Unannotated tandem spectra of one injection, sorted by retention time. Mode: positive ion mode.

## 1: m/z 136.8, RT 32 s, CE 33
| m/z | rel. int. |
|---|---|
| 80.9 | 97 |
| 88.9 | 19 |
| 90.0 | 62 |
| 90.9 | 36 |
| 93.0 | 485 |
| 95.0 | 185 |
| 103.7 | 35 |
| 107.8 | 74 |
| 109.0 | 257 |
| 117.2 | 36 |
| 117.9 | 427 |
| 118.9 | 382 |
| 123.0 | 20 |
| 137.0 | 999 |

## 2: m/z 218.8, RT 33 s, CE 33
| m/z | rel. int. |
|---|---|
| 200.9 | 999 |
| 218.9 | 466 |

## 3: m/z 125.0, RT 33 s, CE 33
| m/z | rel. int. |
|---|---|
| 84.7 | 62 |
| 92.9 | 46 |
| 97.0 | 42 |
| 104.9 | 39 |
| 106.2 | 146 |
| 106.8 | 999 |
| 124.9 | 402 |

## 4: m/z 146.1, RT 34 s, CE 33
| m/z | rel. int. |
|---|---|
| 71.9 | 477 |
| 74.9 | 248 |
| 112.0 | 140 |
| 129.1 | 999 |
| 146.1 | 45 |

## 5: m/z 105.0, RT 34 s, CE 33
| m/z | rel. int. |
|---|---|
| 86.8 | 999 |
| 104.9 | 371 |

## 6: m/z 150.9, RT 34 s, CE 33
| m/z | rel. int. |
|---|---|
| 132.8 | 999 |
| 151.0 | 73 |

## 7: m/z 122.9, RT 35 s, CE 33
| m/z | rel. int. |
|---|---|
| 104.8 | 999 |
| 122.8 | 170 |

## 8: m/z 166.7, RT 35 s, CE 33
| m/z | rel. int. |
|---|---|
| 120.9 | 113 |
| 123.1 | 40 |
| 134.9 | 108 |
| 139.1 | 64 |
| 148.8 | 999 |
| 166.8 | 80 |

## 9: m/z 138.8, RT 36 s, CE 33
| m/z | rel. int. |
|---|---|
| 68.9 | 91 |
| 92.9 | 51 |
| 94.8 | 42 |
| 111.0 | 53 |
| 119.9 | 279 |
| 120.9 | 999 |
| 129.6 | 95 |
| 139.1 | 223 |

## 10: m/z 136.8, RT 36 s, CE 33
| m/z | rel. int. |
|---|---|
| 81.0 | 77 |
| 89.9 | 43 |
| 90.9 | 56 |
| 93.0 | 182 |
| 95.0 | 105 |
| 108.0 | 43 |
| 108.9 | 106 |
| 117.9 | 999 |
| 119.0 | 455 |
| 123.0 | 32 |
| 137.0 | 394 |

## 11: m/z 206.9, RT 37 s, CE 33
| m/z | rel. int. |
|---|---|
| 122.8 | 999 |

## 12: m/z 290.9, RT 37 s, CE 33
| m/z | rel. int. |
|---|---|
| 206.8 | 999 |

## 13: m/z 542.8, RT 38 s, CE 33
| m/z | rel. int. |
|---|---|
| 290.9 | 175 |
| 374.9 | 65 |
| 458.7 | 999 |

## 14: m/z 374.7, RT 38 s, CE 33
| m/z | rel. int. |
|---|---|
| 290.8 | 999 |

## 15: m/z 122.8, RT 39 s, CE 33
| m/z | rel. int. |
|---|---|
| 103.9 | 11 |
| 122.8 | 999 |

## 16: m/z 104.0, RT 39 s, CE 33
| m/z | rel. int. |
|---|---|
| 104.0 | 999 |

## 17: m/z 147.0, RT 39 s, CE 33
| m/z | rel. int. |
|---|---|
| 129.9 | 999 |

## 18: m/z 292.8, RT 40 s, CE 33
| m/z | rel. int. |
|---|---|
| 129.9 | 85 |
| 147.0 | 999 |

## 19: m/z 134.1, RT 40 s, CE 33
| m/z | rel. int. |
|---|---|
| 86.9 | 205 |
| 87.9 | 264 |
| 116.0 | 999 |
| 133.9 | 56 |

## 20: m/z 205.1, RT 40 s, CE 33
| m/z | rel. int. |
|---|---|
| 168.9 | 64 |
| 170.0 | 384 |
| 186.2 | 135 |
| 187.0 | 999 |
| 187.9 | 52 |

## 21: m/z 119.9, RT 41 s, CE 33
| m/z | rel. int. |
|---|---|
| 74.0 | 820 |
| 101.9 | 999 |
| 120.0 | 541 |

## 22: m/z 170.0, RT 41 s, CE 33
| m/z | rel. int. |
|---|---|
| 55.9 | 59 |
| 74.0 | 318 |
| 77.9 | 999 |
| 102.0 | 36 |
| 123.0 | 125 |
| 133.9 | 65 |
| 141.0 | 84 |
| 151.0 | 184 |
| 152.0 | 898 |
| 153.1 | 34 |

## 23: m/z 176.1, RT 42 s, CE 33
| m/z | rel. int. |
|---|---|
| 158.3 | 84 |
| 159.1 | 999 |

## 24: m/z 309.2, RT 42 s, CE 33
| m/z | rel. int. |
|---|---|
| 273.1 | 207 |
| 274.1 | 32 |
| 291.2 | 999 |
| 292.2 | 61 |

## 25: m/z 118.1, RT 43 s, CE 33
| m/z | rel. int. |
|---|---|
| 87.0 | 61 |
| 99.9 | 687 |
| 100.9 | 89 |
| 118.0 | 999 |

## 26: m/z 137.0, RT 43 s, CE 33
| m/z | rel. int. |
|---|---|
| 90.9 | 390 |
| 108.2 | 41 |
| 108.9 | 122 |
| 118.9 | 999 |
| 137.1 | 42 |

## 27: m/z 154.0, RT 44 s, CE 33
| m/z | rel. int. |
|---|---|
| 136.0 | 77 |
| 136.9 | 999 |

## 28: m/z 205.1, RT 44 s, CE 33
| m/z | rel. int. |
|---|---|
| 169.1 | 65 |
| 170.0 | 327 |
| 186.1 | 160 |
| 187.1 | 999 |
| 188.0 | 45 |

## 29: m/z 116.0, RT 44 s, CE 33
| m/z | rel. int. |
|---|---|
| 69.9 | 394 |
| 116.0 | 999 |

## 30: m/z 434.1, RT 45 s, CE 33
| m/z | rel. int. |
|---|---|
| 255.0 | 613 |
| 416.3 | 127 |
| 417.0 | 999 |

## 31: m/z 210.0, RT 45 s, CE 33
| m/z | rel. int. |
|---|---|
| 193.0 | 999 |

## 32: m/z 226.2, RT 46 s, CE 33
| m/z | rel. int. |
|---|---|
| 102.8 | 216 |
| 124.0 | 999 |
| 124.9 | 66 |

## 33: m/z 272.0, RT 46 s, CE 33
| m/z | rel. int. |
|---|---|
| 255.0 | 999 |

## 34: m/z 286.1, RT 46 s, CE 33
| m/z | rel. int. |
|---|---|
| 123.9 | 999 |
| 251.0 | 59 |
| 268.9 | 38 |

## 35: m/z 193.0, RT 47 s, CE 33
| m/z | rel. int. |
|---|---|
| 129.1 | 36 |
| 139.1 | 43 |
| 146.9 | 999 |
| 156.8 | 865 |
| 164.8 | 72 |
| 175.0 | 155 |

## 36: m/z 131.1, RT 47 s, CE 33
| m/z | rel. int. |
|---|---|
| 113.9 | 999 |
| 131.0 | 194 |

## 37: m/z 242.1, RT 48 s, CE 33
| m/z | rel. int. |
|---|---|
| 189.1 | 189 |
| 206.3 | 44 |
| 207.0 | 138 |
| 224.1 | 999 |
| 225.1 | 216 |

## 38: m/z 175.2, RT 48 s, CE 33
| m/z | rel. int. |
|---|---|
| 84.0 | 68 |
| 112.0 | 999 |
| 128.1 | 322 |
| 129.0 | 785 |
| 157.0 | 324 |
| 158.0 | 33 |

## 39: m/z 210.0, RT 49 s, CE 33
| m/z | rel. int. |
|---|---|
| 133.2 | 32 |
| 191.1 | 47 |
| 193.0 | 999 |

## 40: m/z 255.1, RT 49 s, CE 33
| m/z | rel. int. |
|---|---|
| 122.9 | 999 |

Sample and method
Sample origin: Nicotiana tabacum
Strain: White Burley
Method: LC-MS positive ion mode, Thermo LTQ
Material: leaf
Project: M-CMV infected Nicotiana tabacum
Accession: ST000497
